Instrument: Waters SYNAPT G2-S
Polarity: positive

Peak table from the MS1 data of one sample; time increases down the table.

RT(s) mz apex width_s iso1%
22 138.988 1.9e2 19 -
42 171.149 1.6e3 29 -
51 345.062 2.6e3 25 -
51 172.096 2.5e3 44 -
51 269.124 2.5e3 13 -
51 169.060 2.3e3 13 -
51 255.095 2.2e3 25 -
51 217.155 2.1e3 25 -
51 200.128 2.1e3 13 -
51 123.055 1.8e3 13 -
51 332.095 1.6e3 29 -
51 146.027 1.5e3 13 -
51 168.113 1.5e3 25 -
51 124.038 1.5e3 25 -
51 162.076 1.4e3 25 -
54 142.939 2.5e3 20 -
54 274.092 5.7e2 25 -
59 349.138 1.3e3 16 -
59 350.124 1.1e3 16 -
59 223.937 7.7e2 16 -
62 353.083 2.9e3 20 15
62 157.013 2.4e3 12 -
62 197.006 1.6e3 23 -
62 230.012 1.6e3 16 -
62 185.103 1.1e3 20 -
62 262.094 9.0e2 33 -
62 332.112 8.6e2 16 -
62 186.992 7.4e2 28 -
62 173.961 7.4e2 33 -
62 145.967 7.3e2 20 -
62 131.951 6.9e2 20 -
62 170.060 6.7e2 16 -
62 303.072 5.6e2 35 -
66 171.113 2.6e3 23 -
66 311.073 2.0e3 15 -
66 211.108 1.8e3 28 -
66 129.102 1.4e3 20 -
66 124.991 1.1e3 15 -
66 261.083 8.9e2 15 -
66 169.049 6.1e2 25 -
66 163.087 5.1e2 15 -
66 210.113 4.0e2 20 -
71 198.074 2.9e3 20 -
71 199.021 2.6e3 20 -
71 325.053 2.4e3 36 -
71 101.060 2.2e3 12 -
71 213.123 2.2e3 16 -
71 227.139 1.8e3 16 -
71 213.037 1.7e3 21 -
71 122.097 1.6e3 21 -
71 203.049 1.5e3 21 -
71 322.036 7.7e2 28 -
74 269.111 2.5e3 20 -
74 208.064 1.4e3 25 -
74 311.036 1.2e3 16 -
74 167.083 8.3e2 16 -
74 406.096 5.0e2 36 -
79 253.116 1.6e3 20 -
79 311.124 1.0e3 31 -
79 222.037 8.3e2 16 -
79 389.046 5.6e2 16 -
79 269.161 5.3e2 23 -
79 366.177 4.4e2 25 -
79 164.107 4.1e2 20 -
79 143.002 2.9e2 16 -
82 136.931 1.7e3 48 -
82 172.038 1.7e3 20 -
82 185.042 1.5e3 20 -
82 151.061 1.3e3 20 -
82 185.093 1.1e3 20 -
82 342.080 1.1e3 20 -
82 129.054 9.3e2 13 -
82 321.082 4.7e2 25 -
82 144.992 4.3e2 28 -
87 104.071 2.3e3 16 -
87 379.086 2.1e3 31 -
87 143.082 2.0e3 15 -
87 110.060 1.8e3 15 -
87 300.052 6.7e2 23 -
87 115.966 5.7e2 36 -
87 176.069 5.6e2 20 -
87 401.068 3.7e2 20 -
87 125.986 3.4e2 28 -
90 365.045 2.3e3 16 -
90 148.040 2.0e3 16 -
90 186.057 1.5e3 28 -
90 190.046 1.3e3 12 -
90 137.988 1.2e3 44 -
90 273.095 1.1e3 23 -
90 250.960 9.5e2 20 -
90 136.049 8.6e2 20 -
90 193.930 4.9e2 31 -
94 145.050 2.7e3 20 -
94 243.084 2.7e3 23 -
94 167.032 2.6e3 28 -
94 279.094 2.3e3 77 -
94 429.097 1.3e3 15 -
94 190.933 7.0e2 28 -
94 126.972 4.9e2 36 -
94 117.935 3.7e2 28 -
